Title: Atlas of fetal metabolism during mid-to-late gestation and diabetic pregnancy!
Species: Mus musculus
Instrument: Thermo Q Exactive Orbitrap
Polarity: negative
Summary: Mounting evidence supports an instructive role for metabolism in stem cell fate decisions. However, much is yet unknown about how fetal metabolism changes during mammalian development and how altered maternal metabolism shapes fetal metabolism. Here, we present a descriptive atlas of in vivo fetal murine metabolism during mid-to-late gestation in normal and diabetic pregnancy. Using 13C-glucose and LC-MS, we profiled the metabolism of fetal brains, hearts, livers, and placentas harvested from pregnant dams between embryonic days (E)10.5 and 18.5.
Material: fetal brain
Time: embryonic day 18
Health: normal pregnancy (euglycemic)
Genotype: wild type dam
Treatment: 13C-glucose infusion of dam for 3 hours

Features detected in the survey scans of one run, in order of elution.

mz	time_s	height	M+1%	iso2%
231.531	669	2.6e4	-	-
204.031	669	1.6e4	-	-
180.065	669	9.9e3	-	-
131.081	672	1.7e5	8	-
422.085	672	9.8e4	-	-
136.960	672	4.4e4	-	-
251.039	672	2.8e4	-	-
238.909	672	1.9e4	-	-
189.071	672	1.9e4	-	-
305.046	672	1.7e4	-	-
116.981	672	1.5e4	-	-
350.038	672	9.6e3	-	-
182.956	676	7.4e4	-	-
180.950	676	2.2e4	-	-
376.097	676	1.2e4	-	-
161.007	676	1.2e4	-	-
432.123	679	2.9e4	-	-
386.031	679	1.3e4	-	-
94.982	679	9.4e3	-	-
237.869	683	1.9e5	-	-
234.870	683	1.7e5	-	-
236.869	683	1.1e5	-	-
182.935	683	7.1e4	-	-
162.891	683	6.1e4	-	-
159.892	683	4.0e4	-	-
156.893	683	3.3e4	-	-
320.976	683	3.1e4	-	-
161.892	683	2.7e4	-	-
161.992	683	1.7e4	-	-
167.942	683	1.4e4	-	-
208.933	683	1.2e4	-	-
238.868	686	1.9e5	-	-
147.028	686	1.8e5	-	-
242.871	686	1.0e5	-	-
239.870	686	1.0e5	-	-
302.050	686	5.7e4	-	-
160.891	686	4.2e4	-	-
318.846	686	4.1e4	-	-
192.918	686	2.9e4	-	-
316.845	686	2.5e4	-	-
